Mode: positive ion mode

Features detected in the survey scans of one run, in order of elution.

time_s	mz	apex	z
962	692.666	3.9e1	-
962	678.669	3.6e1	-
962	560.500	3.3e1	-
962	496.477	3.0e1	-
962	577.544	3.0e1	-
962	103.957	2.7e1	-
962	746.726	1.7e1	-
962	142.992	1.5e1	-
963	632.599	5.2e1	-
963	638.641	4.9e1	-
963	658.611	3.9e1	-
963	642.593	3.2e1	-
963	223.986	2.2e1	-
963	533.465	1.6e1	-
963	709.668	1.5e1	-
963	664.655	4.4e1	-
963	548.504	4.2e1	-
963	674.641	3.8e1	-
963	563.523	3.3e1	-
963	716.665	3.3e1	-
963	586.528	2.9e1	-
963	523.493	2.3e1	-
963	694.707	2.3e1	-
963	730.709	2.0e1	-
964	624.628	5.7e1	-
964	536.508	4.8e1	-
964	591.554	3.9e1	-
964	611.615	3.3e1	-
964	553.541	3.1e1	-
964	186.978	2.6e1	-
964	500.504	1.4e1	-
964	575.525	2.7e1	-
964	525.507	2.6e1	-
964	693.683	2.2e1	-
964	357.259	2.2e1	-
964	149.937	9.2e0	-
965	670.621	3.0e1	-
965	720.708	2.2e1	-
965	717.686	1.8e1	-
965	453.769	1.7e1	-
965	402.280	8.3e0	-
965	634.618	5.7e1	-
965	522.505	3.9e1	-
965	615.545	2.7e1	-
965	708.722	2.0e1	-
965	699.634	1.9e1	-
966	590.555	5.4e1	-
966	602.554	4.7e1	-
966	569.573	2.7e1	-
966	539.533	2.4e1	-
966	646.607	5.6e1	-
966	554.558	5.5e1	-
966	551.517	3.7e1	-
966	526.526	3.4e1	-
966	555.547	2.5e1	-
966	532.480	2.1e1	-
967	673.610	3.6e1	-
967	637.629	3.2e1	-
967	508.479	2.9e1	-
967	493.445	2.1e1	-
967	661.632	3.3e1	-
967	531.455	1.8e1	-
967	557.459	1.3e1	-
967	486.487	1.1e1	-
967	170.100	8.1e0	-
968	524.512	5.2e1	-
968	510.488	4.2e1	-
968	140.993	3.4e1	-
968	628.564	3.3e1	-
968	575.513	3.0e1	-
968	640.561	2.5e1	-
968	641.563	2.2e1	-
968	681.684	1.5e1	-
968	406.328	5.7e1	-
968	582.586	5.6e1	1
968	593.568	5.0e1	-
968	672.622	4.4e1	-
968	607.584	4.4e1	-
968	603.552	4.0e1	-
968	637.616	3.6e1	-
968	528.551	1.7e1	-
969	624.613	5.3e1	-
969	619.589	3.6e1	-
969	742.712	1.2e1	-
969	703.659	3.5e1	-
969	572.498	2.6e1	-
969	542.544	2.4e1	-
969	657.591	2.2e1	-
970	538.522	5.7e1	-
970	638.641	4.4e1	-
970	633.597	3.9e1	-
970	560.517	3.0e1	-
970	625.633	2.9e1	-
970	718.705	2.8e1	-
970	498.490	2.8e1	-
970	182.964	2.6e1	-
970	217.102	2.5e1	-
970	413.265	2.0e1	-
970	223.989	1.9e1	-
970	588.538	4.9e1	-
970	630.584	4.3e1	-
970	536.500	4.2e1	-
970	623.619	4.1e1	-
970	649.627	4.0e1	-
970	702.683	3.0e1	-
970	586.521	2.8e1	-
970	689.662	2.2e1	-
970	497.469	2.1e1	-
970	533.476	1.9e1	-
970	394.342	1.9e1	-
971	662.645	5.4e1	-
971	596.599	5.3e1	-
971	728.638	3.3e1	-
971	103.955	2.7e1	-
971	357.260	2.6e1	-
971	681.617	2.4e1	-
971	520.479	2.9e1	-
971	140.997	2.9e1	-
971	553.532	2.7e1	-
971	453.783	1.4e1	-
972	678.663	4.7e1	-
972	589.528	3.4e1	-
972	569.565	3.2e1	-
972	508.468	2.5e1	-
972	391.291	2.0e1	-
972	284.912	1.5e1	-
972	533.353	1.3e1	-
972	610.608	5.2e1	-
972	139.987	4.7e1	-
972	506.460	2.3e1	-
972	113.011	1.8e1	-
972	399.298	1.4e1	-
973	630.572	4.9e1	-
973	577.535	4.2e1	-
973	551.527	3.4e1	-
973	546.482	2.7e1	-
973	590.551	5.6e1	-
973	623.602	4.5e1	-
973	565.542	3.9e1	-
973	659.606	3.5e1	-
973	140.990	2.5e1	-
973	407.324	2.1e1	-
973	371.270	1.7e1	-
973	250.171	1.3e1	-
974	615.544	2.4e1	-
974	487.353	2.3e1	-
974	112.085	2.3e1	-
974	571.466	2.2e1	-
974	730.709	2.0e1	-
974	695.633	1.9e1	-
974	102.093	1.5e1	-
974	136.023	1.5e1	-
974	604.559	5.6e1	-
974	664.654	5.4e1	-
974	621.605	4.8e1	-
974	184.984	3.4e1	-
974	243.884	2.9e1	-
974	534.485	2.7e1	-
974	341.262	2.1e1	-
974	410.347	1.9e1	-
975	621.592	5.1e1	-
975	524.500	4.9e1	-
975	664.644	4.8e1	-
975	401.278	2.9e1	-
975	691.663	2.3e1	-
975	685.612	2.1e1	-
975	484.475	2.0e1	-
975	523.491	1.8e1	-
975	273.167	1.6e1	-
975	697.645	1.4e1	-
975	499.383	1.4e1	-
975	596.594	5.5e1	-
975	616.565	4.9e1	-
975	553.542	3.0e1	-
975	689.651	3.0e1	-
975	569.572	2.9e1	-
975	701.631	2.8e1	-
975	611.621	2.8e1	-
975	113.018	1.3e1	-
976	609.584	4.7e1	-
976	672.630	4.3e1	-
976	614.545	3.2e1	-
976	532.468	2.8e1	-
976	687.645	2.7e1	-
976	498.491	2.4e1	-
976	145.948	2.1e1	-
976	715.659	1.9e1	-
976	538.516	5.2e1	-
976	589.526	3.2e1	-
976	533.461	1.8e1	-
976	559.480	1.7e1	-
976	544.455	1.7e1	-
977	554.548	5.5e1	-
977	574.517	4.3e1	-
977	633.604	3.8e1	-
977	628.565	3.5e1	-
977	339.337	2.4e1	-
977	424.355	2.3e1	-
977	141.977	2.3e1	-
977	429.324	2.0e1	-
